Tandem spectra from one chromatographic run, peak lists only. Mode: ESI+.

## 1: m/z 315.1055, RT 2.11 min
• 149.058	100
• 105.032	26
• 177.090	20
• 103.039	11
• 150.062	9
• 149.120	7
• 194.052	7
• 143.037	6
• 178.058	5
• 178.093	5

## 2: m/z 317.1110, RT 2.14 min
• 149.059	100
• 105.033	24
• 150.059	18
• 177.090	18
• 171.096	11
• 187.051	11
• 172.104	10
• 193.051	9
• 194.049	8
• 265.139	7

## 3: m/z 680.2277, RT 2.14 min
• 365.134	100
• 337.103	50
• 366.137	41
• 338.106	27
• 241.982	5
• 623.384	5
• 158.109	4
• 347.141	4
• 181.064	4
• 483.123	4

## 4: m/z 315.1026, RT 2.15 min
• 149.058	100
• 177.088	32
• 105.031	20
• 150.062	16
• 178.090	9
• 102.090	6
• 150.030	5
• 153.095	5
• 277.081	5
• 95.045	4

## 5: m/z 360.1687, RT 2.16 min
• 163.074	100
• 105.031	33
• 164.077	11
• 181.050	5
• 185.075	5
• 106.031	4

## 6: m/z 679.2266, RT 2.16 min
• 365.135	100
• 337.103	48
• 366.134	25
• 338.102	14
• 163.076	6
• 351.153	6
• 585.112	5
• 243.106	5
• 210.084	5
• 283.154	5

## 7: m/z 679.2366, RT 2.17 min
• 365.134	100
• 337.102	65
• 366.135	26
• 338.107	15
• 315.126	7
• 149.057	7
• 367.137	6
• 116.986	5
• 335.185	5
• 363.222	5

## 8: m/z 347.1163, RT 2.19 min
• 185.079	100
• 139.036	20
• 153.052	18
• 164.074	10
• 125.059	10
• 110.035	9
• 186.083	9
• 127.036	8
• 163.071	8
• 155.031	7

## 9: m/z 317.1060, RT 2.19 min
• 149.059	100
• 105.033	29
• 177.088	28
• 209.078	20
• 150.062	13
• 219.104	9
• 220.044	8
• 137.061	8
• 155.034	8
• 184.075	8

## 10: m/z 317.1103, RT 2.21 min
• 149.058	100
• 105.032	46
• 177.090	23
• 150.061	23
• 178.092	14
• 141.089	13
• 197.080	12
• 281.102	10
• 195.062	9
• 163.073	9

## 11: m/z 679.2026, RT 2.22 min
• 365.134	100
• 337.102	57
• 366.134	27
• 338.106	26
• 429.676	6
• 321.050	5
• 270.087	5
• 186.082	5
• 242.121	4
• 125.058	4

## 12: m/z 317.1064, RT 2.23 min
• 149.058	100
• 177.090	23
• 105.031	19
• 209.079	15
• 150.062	11
• 197.077	11
• 263.089	10
• 281.102	9
• 265.146	8
• 251.090	7

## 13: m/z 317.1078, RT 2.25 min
• 149.058	100
• 177.090	38
• 105.033	29
• 209.078	29
• 263.090	27
• 227.089	26
• 197.081	25
• 194.055	24
• 150.060	18
• 281.098	17

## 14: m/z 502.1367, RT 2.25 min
• 399.013	100
• 499.352	96
• 163.072	93
• 177.020	93
• 261.111	89
• 265.089	89
• 348.105	89
• 451.065	89
• 252.106	86
• 287.038	86

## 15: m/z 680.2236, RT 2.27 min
• 365.133	100
• 337.102	55
• 366.138	15
• 338.107	10
• 105.032	7
• 186.079	5
• 155.074	5
• 405.169	4
• 98.973	4

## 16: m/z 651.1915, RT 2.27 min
• 337.104	100
• 338.107	25
• 339.109	15
• 365.141	9
• 149.055	8
• 312.962	7
• 281.141	7
• 289.141	6
• 350.945	6
• 575.334	6

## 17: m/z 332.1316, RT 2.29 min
• 149.058	100
• 150.062	20
• 105.032	19
• 315.121	10
• 297.126	4

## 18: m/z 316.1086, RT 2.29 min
• 149.058	100
• 105.032	42
• 177.090	27
• 150.061	19
• 106.034	17
• 178.096	7
• 249.125	7
• 192.077	6
• 238.079	6
• 252.040	6

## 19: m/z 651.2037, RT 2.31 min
• 337.102	100
• 338.107	42
• 365.130	13
• 314.878	7
• 131.088	7
• 337.986	7
• 138.062	7
• 255.018	6
• 267.070	6
• 339.108	6

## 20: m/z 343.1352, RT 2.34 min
• 163.073	100
• 105.033	42
• 164.078	13
• 107.036	4

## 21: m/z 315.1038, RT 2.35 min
• 149.059	100
• 105.031	46
• 177.089	33
• 150.061	15
• 265.144	10
• 283.151	9
• 149.102	7
• 277.204	7
• 121.066	7
• 249.107	6

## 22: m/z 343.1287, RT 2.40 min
• 163.074	100
• 105.032	57
• 164.077	15
• 181.051	9
• 107.088	6
• 97.026	6
• 140.040	6
• 259.044	6
• 264.109	5
• 106.039	5

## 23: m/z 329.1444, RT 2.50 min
• 149.058	100
• 105.032	45
• 107.047	39
• 173.064	15
• 285.270	13
• 287.126	13
• 286.283	11
• 327.087	11
• 115.053	9
• 154.070	9

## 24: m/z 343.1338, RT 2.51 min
• 163.074	100
• 105.033	48
• 181.049	18
• 325.090	9
• 164.082	8
• 199.058	7
• 182.050	6
• 273.092	6
• 321.111	6
• 165.081	5

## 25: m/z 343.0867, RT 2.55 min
• 163.074	100
• 105.032	45
• 164.077	14
• 181.049	11
• 217.078	6
• 301.094	4
• 325.086	4
• 327.087	4
• 232.120	4
• 260.111	4

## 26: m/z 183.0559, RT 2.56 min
• 123.043	100
• 155.068	57
• 181.048	30
• 140.045	29
• 95.049	24
• 141.955	16
• 153.053	15
• 97.966	14
• 121.101	13
• 125.022	11

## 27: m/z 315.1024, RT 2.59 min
• 149.058	100
• 105.031	28
• 177.090	17
• 150.060	15
• 279.137	14
• 106.034	13
• 313.131	12
• 211.071	11
• 313.161	11
• 157.058	9

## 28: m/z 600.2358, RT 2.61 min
• 249.111	100
• 365.134	75
• 267.120	50
• 250.113	19
• 163.074	17
• 261.109	16
• 337.103	12
• 284.152	11
• 366.135	10
• 268.126	9

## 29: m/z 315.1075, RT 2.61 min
• 149.058	100
• 150.061	20
• 105.032	18
• 177.088	11
• 281.134	10
• 279.133	10
• 178.094	10
• 151.034	9
• 237.088	9
• 275.096	7

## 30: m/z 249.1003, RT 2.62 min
• 143.105	100
• 187.076	90
• 128.061	88
• 129.067	88
• 173.056	88
• 231.094	85
• 115.052	81
• 159.076	77
• 217.137	75
• 231.133	71

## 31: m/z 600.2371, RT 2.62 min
• 249.110	100
• 267.122	69
• 365.134	45
• 250.111	23
• 366.137	18
• 187.071	18
• 167.067	16
• 105.030	13
• 159.080	13
• 239.123	13

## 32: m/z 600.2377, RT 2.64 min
• 249.109	100
• 267.121	93
• 365.134	42
• 250.115	34
• 219.099	17
• 251.121	14
• 221.113	13
• 189.090	12
• 160.080	12
• 204.077	12

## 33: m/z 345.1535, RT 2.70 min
• 163.075	100
• 105.033	40
• 181.049	35
• 137.057	12
• 164.076	10
• 140.048	8
• 106.037	7
• 325.093	7
• 305.165	7
• 248.041	6

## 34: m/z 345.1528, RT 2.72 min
• 163.074	100
• 105.033	67
• 181.047	25
• 164.079	23
• 325.092	9
• 137.057	9
• 140.047	8
• 182.051	8
• 151.079	6
• 230.134	6

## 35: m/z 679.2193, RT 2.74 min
• 365.133	100
• 337.103	50
• 366.136	33
• 367.138	18
• 338.106	13
• 163.074	9
• 248.069	5
• 522.217	5
• 243.022	5
• 305.113	5

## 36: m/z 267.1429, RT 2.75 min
• 265.139	100
• 249.112	59
• 231.137	56
• 105.069	30
• 215.103	30
• 265.102	26
• 251.053	24
• 239.770	20
• 251.126	19
• 95.084	19

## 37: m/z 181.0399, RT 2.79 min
• 163.131	100
• 107.069	58
• 153.056	38
• 101.098	34
• 97.969	27
• 123.045	25
• 113.961	23
• 138.029	22
• 115.980	19
• 173.101	19

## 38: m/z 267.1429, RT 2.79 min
• 249.110	100
• 265.143	59
• 141.069	36
• 189.088	28
• 191.104	27
• 153.090	25
• 220.944	24
• 121.101	23
• 149.092	23
• 201.076	23

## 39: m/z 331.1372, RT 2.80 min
• 149.058	100
• 105.032	21
• 287.127	10
• 157.071	10
• 137.059	9
• 150.063	9
• 295.078	7
• 151.066	7
• 189.090	7
• 288.134	6

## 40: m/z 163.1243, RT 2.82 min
• 105.032	100
• 106.036	19
• 107.070	13
• 139.979	12
• 145.017	11
• 121.967	10
• 100.987	8
• 120.080	8
• 119.058	7
• 108.073	7

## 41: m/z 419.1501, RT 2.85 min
• 205.082	100
• 217.084	48
• 401.156	48
• 167.067	37
• 265.103	37
• 383.149	35
• 173.058	35
• 235.097	32
• 330.109	27
• 331.118	22

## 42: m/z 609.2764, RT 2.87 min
• 267.154	100
• 268.158	23
• 365.135	14
• 591.359	7
• 297.167	6
• 366.149	6
• 301.128	5
• 430.121	5
• 484.225	5
• 363.146	5

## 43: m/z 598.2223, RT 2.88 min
• 265.105	100
• 401.154	61
• 205.083	32
• 235.092	29
• 247.096	25
• 266.106	20
• 190.057	18
• 435.159	16
• 206.090	16
• 223.092	13

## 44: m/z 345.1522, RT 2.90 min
• 185.113	100
• 163.074	89
• 137.058	24
• 105.031	21
• 181.046	11
• 164.077	10
• 177.090	10
• 186.119	9
• 203.104	7
• 138.059	6

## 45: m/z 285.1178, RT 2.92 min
• 155.103	100
• 283.147	98
• 207.096	94
• 219.133	89
• 253.140	89
• 107.087	87
• 153.125	85
• 183.098	79
• 229.212	77
• 269.136	74

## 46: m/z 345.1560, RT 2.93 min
• 163.074	100
• 105.033	61
• 185.113	27
• 164.076	15
• 293.173	11
• 137.057	10
• 133.063	9
• 181.049	8
• 160.078	7
• 291.100	7

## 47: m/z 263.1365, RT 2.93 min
• 227.125	100
• 245.137	79
• 209.151	38
• 171.099	30
• 189.112	30
• 227.163	27
• 261.111	26
• 125.094	23
• 246.140	13
• 173.059	12

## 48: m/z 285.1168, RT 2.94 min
• 283.147	100
• 121.099	39
• 269.136	33
• 99.043	26
• 166.054	26
• 131.105	25
• 219.013	25
• 171.105	24
• 136.118	23
• 139.108	23

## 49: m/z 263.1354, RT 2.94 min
• 227.127	100
• 245.138	66
• 171.099	41
• 125.094	30
• 189.113	30
• 246.139	24
• 261.105	24
• 228.129	21
• 115.054	16
• 205.082	16

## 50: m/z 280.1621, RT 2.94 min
• 227.126	100
• 245.136	56
• 171.100	37
• 189.110	23
• 246.143	23
• 149.020	18
• 125.096	17
• 223.128	17
• 245.225	14
• 228.129	13

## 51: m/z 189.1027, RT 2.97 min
• 125.095	100
• 171.099	70
• 126.098	28
• 97.100	21
• 107.084	20
• 172.102	17
• 143.106	14
• 135.080	11
• 153.091	10
• 97.069	8

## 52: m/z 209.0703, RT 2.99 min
• 177.053	100
• 191.067	87
• 149.058	50
• 178.054	22
• 121.064	19
• 145.026	18
• 131.046	14
• 181.085	14
• 105.033	12
• 150.029	10

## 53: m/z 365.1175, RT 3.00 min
• 292.123	100
• 310.221	90
• 166.056	87
• 196.088	81
• 328.182	81
• 209.158	77
• 164.079	74
• 219.019	74
• 195.051	71
• 201.106	71

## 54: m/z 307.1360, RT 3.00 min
• 291.095	100
• 209.063	47
• 101.057	43
• 167.114	43
• 127.036	42
• 177.073	42
• 291.134	42
• 305.126	42
• 91.048	40
• 162.989	40

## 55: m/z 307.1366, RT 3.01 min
• 305.132	100
• 263.082	47
• 222.078	32
• 291.161	31
• 129.056	30
• 198.050	28
• 141.066	27
• 143.101	27
• 199.072	27
• 127.112	26

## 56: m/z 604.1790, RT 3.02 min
• 415.162	100
• 365.135	56
• 245.066	41
• 227.055	32
• 209.046	30
• 416.162	30
• 265.138	25
• 261.109	23
• 205.084	22
• 235.094	20

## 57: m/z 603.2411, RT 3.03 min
• 415.161	100
• 263.078	35
• 245.066	33
• 227.058	31
• 209.047	25
• 416.165	23
• 365.134	13
• 228.060	9
• 153.019	6
• 246.069	6

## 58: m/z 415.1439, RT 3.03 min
• 263.078	100
• 245.068	98
• 227.058	62
• 330.111	49
• 119.047	44
• 189.043	42
• 209.042	40
• 179.037	37
• 171.033	34
• 207.050	34

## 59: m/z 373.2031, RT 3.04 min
• 211.167	100
• 193.157	24
• 149.061	22
• 191.139	19
• 91.050	18
• 135.117	17
• 175.149	16
• 189.114	16
• 185.113	16
• 339.179	15

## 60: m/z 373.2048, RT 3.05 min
• 211.167	100
• 135.115	27
• 193.158	25
• 175.146	17
• 212.171	15
• 109.100	15
• 119.083	10
• 149.057	9
• 191.143	8
• 107.082	8

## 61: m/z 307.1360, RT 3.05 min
• 305.134	100
• 109.062	64
• 155.069	53
• 224.088	44
• 213.121	36
• 305.191	35
• 153.065	33
• 289.188	33
• 153.091	32
• 287.119	32

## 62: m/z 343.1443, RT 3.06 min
• 163.074	100
• 105.032	45
• 164.076	23
• 341.155	9
• 181.049	7
• 139.113	7
• 274.141	6
• 301.141	6
• 105.052	6
• 219.116	6

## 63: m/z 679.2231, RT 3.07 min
• 365.135	100
• 337.101	39
• 366.136	21
• 338.105	16
• 271.085	6
• 351.168	6
• 343.102	5
• 163.071	5
• 301.042	4
• 354.159	4

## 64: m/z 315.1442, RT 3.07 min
• 149.058	100
• 107.047	68
• 105.033	50
• 177.088	38
• 133.063	36
• 108.050	20
• 106.034	15
• 105.072	13
• 135.067	13
• 123.043	11

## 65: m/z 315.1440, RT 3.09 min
• 149.058	100
• 107.048	79
• 133.064	41
• 105.032	27
• 150.060	18
• 177.089	18
• 108.051	12
• 163.072	11
• 151.074	10
• 147.078	10

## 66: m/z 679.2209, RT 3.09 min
• 365.134	100
• 337.105	63
• 366.138	27
• 338.107	23
• 367.163	8
• 335.184	7
• 367.138	6
• 339.116	6
• 343.093	6
• 339.178	5

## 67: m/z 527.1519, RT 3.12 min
• 181.049	100
• 185.079	37
• 343.101	27
• 199.057	22
• 325.090	18
• 153.054	17
• 182.053	11
• 365.133	11
• 326.091	7
• 154.060	7

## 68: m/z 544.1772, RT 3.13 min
• 181.048	100
• 343.099	45
• 185.079	21
• 199.059	20
• 337.102	17
• 153.053	17
• 325.088	16
• 182.056	15
• 344.107	14
• 287.159	12

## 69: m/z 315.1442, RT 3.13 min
• 149.058	100
• 107.049	35
• 105.032	33
• 150.061	26
• 133.062	17
• 177.089	17
• 105.071	11
• 191.106	8
• 295.049	7
• 181.050	6

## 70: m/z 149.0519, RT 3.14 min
• 105.032	100
• 108.051	6
• 113.021	6
• 115.038	6
• 89.936	5
• 106.035	5
• 131.033	5
• 106.053	5
• 130.869	5
• 132.002	5

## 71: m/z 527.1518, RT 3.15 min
• 181.048	100
• 343.100	30
• 185.080	22
• 199.060	18
• 153.054	18
• 182.051	17
• 325.089	15
• 186.081	9
• 326.088	9
• 154.062	9

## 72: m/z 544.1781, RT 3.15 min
• 337.103	100
• 181.047	56
• 199.056	21
• 343.099	20
• 149.059	18
• 125.059	14
• 185.081	14
• 335.182	14
• 233.075	13
• 315.123	11

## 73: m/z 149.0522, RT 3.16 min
• 105.033	100
• 106.036	24
• 121.108	6
• 106.002	5
• 109.101	4
• 129.991	4

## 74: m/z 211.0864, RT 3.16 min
• 149.058	100
• 105.032	45
• 150.061	13
• 106.035	6

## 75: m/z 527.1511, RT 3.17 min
• 181.048	100
• 343.101	45
• 325.093	35
• 185.079	23
• 199.061	23
• 153.053	18
• 182.050	18
• 140.047	17
• 154.061	12
• 326.098	12

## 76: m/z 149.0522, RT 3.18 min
• 105.032	100
• 123.112	5
• 128.982	5
• 131.110	4
• 131.999	4
• 109.037	4
• 121.031	4

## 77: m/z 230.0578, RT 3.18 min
• 149.058	100
• 211.094	52
• 105.032	36
• 150.060	19
• 212.099	17
• 106.037	9
• 179.000	8
• 213.105	6
• 215.021	6
• 193.119	5

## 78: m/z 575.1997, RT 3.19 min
• 365.134	100
• 366.139	19
• 233.075	13
• 337.111	8
• 367.143	7
• 137.059	5
• 261.104	5
• 381.042	5
• 327.159	5

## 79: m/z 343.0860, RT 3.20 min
• 163.074	100
• 105.032	58
• 181.048	25
• 164.079	8
• 313.096	8
• 182.050	6
• 109.023	6
• 341.263	6
• 97.025	5
• 167.105	5

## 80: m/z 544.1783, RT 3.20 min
• 181.048	100
• 337.102	90
• 343.101	44
• 153.053	25
• 199.059	17
• 185.078	16
• 338.103	12
• 182.050	12
• 227.094	11
• 344.106	10

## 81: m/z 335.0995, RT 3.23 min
• 149.057	100
• 150.061	100
• 316.122	58
• 230.068	48
• 105.036	44
• 299.145	41
• 151.065	34
• 261.183	34
• 106.039	29
• 137.061	29

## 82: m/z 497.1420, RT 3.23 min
• 151.037	100
• 313.088	46
• 185.079	40
• 295.082	24
• 153.053	19
• 169.048	18
• 152.040	16
• 275.089	12
• 223.069	12
• 154.056	11

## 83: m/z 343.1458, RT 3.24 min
• 163.074	100
• 105.033	65
• 106.034	12
• 164.077	12
• 209.152	7
• 153.092	6
• 145.096	5
• 130.047	5
• 179.089	5
• 181.048	5

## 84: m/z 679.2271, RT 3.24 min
• 365.134	100
• 337.104	49
• 337.197	23
• 338.107	17
• 366.140	16
• 367.135	9
• 229.068	7
• 519.141	7
• 365.194	7
• 339.107	7

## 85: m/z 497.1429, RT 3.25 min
• 151.037	100
• 169.049	48
• 185.079	47
• 313.089	37
• 295.081	30
• 152.044	27
• 125.058	15
• 337.100	14
• 211.060	13
• 153.051	12

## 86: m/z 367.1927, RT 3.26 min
• 365.135	100
• 309.165	6
• 365.191	5
• 251.126	5

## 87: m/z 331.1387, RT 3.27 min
• 149.058	100
• 150.062	17
• 105.031	14
• 151.073	6
• 299.147	6
• 287.126	5
• 153.067	4
• 285.115	4
• 195.075	4
• 295.201	4

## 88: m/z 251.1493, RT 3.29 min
• 249.143	100
• 95.047	42
• 105.029	36
• 233.154	36
• 232.067	35
• 105.071	32
• 158.074	32
• 165.956	32
• 189.143	32
• 123.074	31

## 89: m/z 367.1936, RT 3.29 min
• 365.134	100
• 251.124	10
• 365.193	6
• 309.165	6
• 351.187	5

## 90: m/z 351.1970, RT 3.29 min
• 349.159	100
• 349.189	77
• 349.124	55
• 135.078	51
• 263.059	51
• 258.063	49
• 211.054	47
• 93.068	45
• 139.075	45
• 310.137	45

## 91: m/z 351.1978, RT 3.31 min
• 349.164	100
• 349.197	95
• 235.090	60
• 172.134	45
• 317.164	42
• 177.126	38
• 271.094	38
• 241.160	37
• 296.102	37
• 145.029	35

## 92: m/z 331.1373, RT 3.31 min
• 149.058	100
• 105.033	20
• 287.123	15
• 150.060	9
• 189.089	9
• 255.100	8
• 151.071	7
• 285.106	7
• 203.089	7
• 299.123	6

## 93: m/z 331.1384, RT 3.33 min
• 149.058	100
• 105.032	23
• 150.062	14
• 255.101	9
• 277.178	8
• 138.060	7
• 313.142	7
• 151.075	5
• 227.106	5
• 289.129	4

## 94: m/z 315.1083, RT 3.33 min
• 149.059	100
• 279.137	47
• 177.088	24
• 105.032	21
• 150.060	11
• 237.093	9
• 211.073	8
• 313.131	8
• 131.051	7
• 151.073	7

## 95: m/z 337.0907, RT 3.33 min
• 335.179	100
• 281.167	11
• 269.186	9
• 255.070	9
• 105.034	8
• 181.045	8
• 204.057	7
• 171.033	7
• 197.013	7
• 221.076	7

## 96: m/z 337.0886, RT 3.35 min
• 335.183	100
• 147.115	22
• 257.249	20
• 151.101	17
• 239.237	16
• 293.123	16
• 216.034	15
• 286.166	15
• 315.114	15
• 153.090	14

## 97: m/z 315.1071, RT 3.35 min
• 149.059	100
• 279.137	77
• 105.032	27
• 211.072	21
• 107.050	20
• 177.089	18
• 150.062	13
• 167.144	9
• 109.026	8
• 225.091	8

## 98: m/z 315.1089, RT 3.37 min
• 149.058	100
• 105.032	46
• 177.091	31
• 150.061	18
• 107.048	15
• 279.135	15
• 281.153	13
• 185.096	12
• 187.114	11
• 249.147	10

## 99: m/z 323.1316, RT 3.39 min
• 285.277	100
• 276.070	78
• 321.106	57
• 135.081	50
• 176.085	46
• 238.128	46
• 263.153	46
• 268.160	46
• 121.055	44
• 232.096	44

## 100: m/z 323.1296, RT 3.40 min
• 285.276	100
• 225.110	81
• 321.168	68
• 213.139	60
• 139.070	57
• 321.232	57
• 184.110	55
• 172.053	53
• 213.049	51
• 265.102	51

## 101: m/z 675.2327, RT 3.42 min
• 151.037	100
• 181.048	86
• 313.090	81
• 365.134	67
• 163.074	36
• 337.101	31
• 182.053	25
• 149.058	17
• 152.039	17
• 343.100	14

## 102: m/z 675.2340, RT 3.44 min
• 151.037	100
• 313.090	88
• 365.133	66
• 181.048	51
• 337.103	38
• 152.042	22
• 163.074	19
• 343.152	17
• 327.153	15
• 137.058	13

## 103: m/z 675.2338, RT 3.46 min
• 151.037	100
• 313.089	81
• 365.133	40
• 169.048	22
• 337.102	20
• 163.074	18
• 314.094	16
• 327.157	15
• 152.041	11
• 343.155	10

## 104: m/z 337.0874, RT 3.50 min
• 335.180	100
• 335.132	45
• 316.129	36
• 142.054	35
• 228.100	31
• 325.135	31
• 155.109	30
• 211.164	30
• 247.118	30
• 171.118	29

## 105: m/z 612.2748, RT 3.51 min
• 283.166	100
• 307.165	92
• 284.169	27
• 107.048	26
• 361.177	24
• 150.073	22
• 308.168	22
• 337.103	19
• 149.063	18
• 241.066	17

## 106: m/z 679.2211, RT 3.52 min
• 365.132	100
• 337.103	32
• 366.139	16
• 261.110	9
• 338.102	7
• 363.180	7
• 367.138	5
• 524.965	4
• 458.663	4

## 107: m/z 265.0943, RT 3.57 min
• 173.058	100
• 205.083	81
• 190.062	42
• 217.084	32
• 115.052	28
• 206.085	28
• 102.047	22
• 156.062	17
• 235.096	17
• 117.068	16

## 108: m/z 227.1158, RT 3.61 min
• 163.110	100
• 209.117	47
• 181.120	38
• 149.060	38
• 135.115	24
• 145.097	18
• 182.124	18
• 95.084	15
• 127.112	15
• 149.094	14

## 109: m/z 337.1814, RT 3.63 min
• 335.181	100
• 105.032	46
• 237.080	42
• 205.123	39
• 309.025	39
• 191.100	38
• 276.034	38
• 167.147	36
• 221.110	36
• 305.064	35

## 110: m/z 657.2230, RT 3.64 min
• 181.047	100
• 343.102	44
• 182.050	16
• 321.146	9
• 235.098	9
• 315.118	9
• 325.086	8
• 365.129	8
• 183.053	7
• 245.151	7

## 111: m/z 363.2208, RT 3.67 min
• 163.074	100
• 164.078	62
• 105.031	36
• 195.101	23
• 106.037	22
• 229.075	18
• 165.079	17
• 217.139	16
• 345.223	16
• 203.123	15

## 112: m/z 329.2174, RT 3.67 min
• 149.059	100
• 105.033	33
• 279.192	18
• 207.141	11
• 295.185	11
• 221.086	9
• 275.200	9
• 292.176	9
• 105.067	8
• 187.092	8

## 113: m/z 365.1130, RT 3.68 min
• 195.097	100
• 363.180	47
• 167.065	29
• 149.026	29
• 155.103	27
• 181.048	26
• 196.097	23
• 277.117	19
• 239.133	19
• 285.276	19

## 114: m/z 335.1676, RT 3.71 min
• 150.063	100
• 333.162	87
• 333.217	64
• 290.179	56
• 177.097	49
• 227.143	49
• 233.035	47
• 298.177	47
• 178.077	45
• 149.058	44

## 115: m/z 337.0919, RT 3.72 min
• 335.181	100
• 183.103	10
• 287.116	8
• 107.084	7
• 201.091	7
• 226.071	7
• 239.234	7
• 281.190	7
• 143.080	6
• 108.022	6

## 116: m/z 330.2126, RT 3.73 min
• 149.059	100
• 209.115	18
• 150.060	18
• 295.191	16
• 105.032	13
• 299.090	13
• 210.119	10
• 296.194	8
• 121.099	7
• 130.043	6

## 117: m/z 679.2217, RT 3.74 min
• 365.135	100
• 337.104	42
• 366.138	26
• 338.106	13
• 335.185	7
• 351.214	6
• 337.186	6
• 367.142	6
• 491.246	6
• 163.077	6

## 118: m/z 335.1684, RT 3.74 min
• 149.058	100
• 106.035	36
• 333.199	32
• 150.059	27
• 299.145	24
• 250.146	22
• 151.068	21
• 327.103	21
• 174.046	21
• 299.183	21

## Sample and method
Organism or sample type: Homo sapiens
MS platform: maXis
Material: skin swab
Project: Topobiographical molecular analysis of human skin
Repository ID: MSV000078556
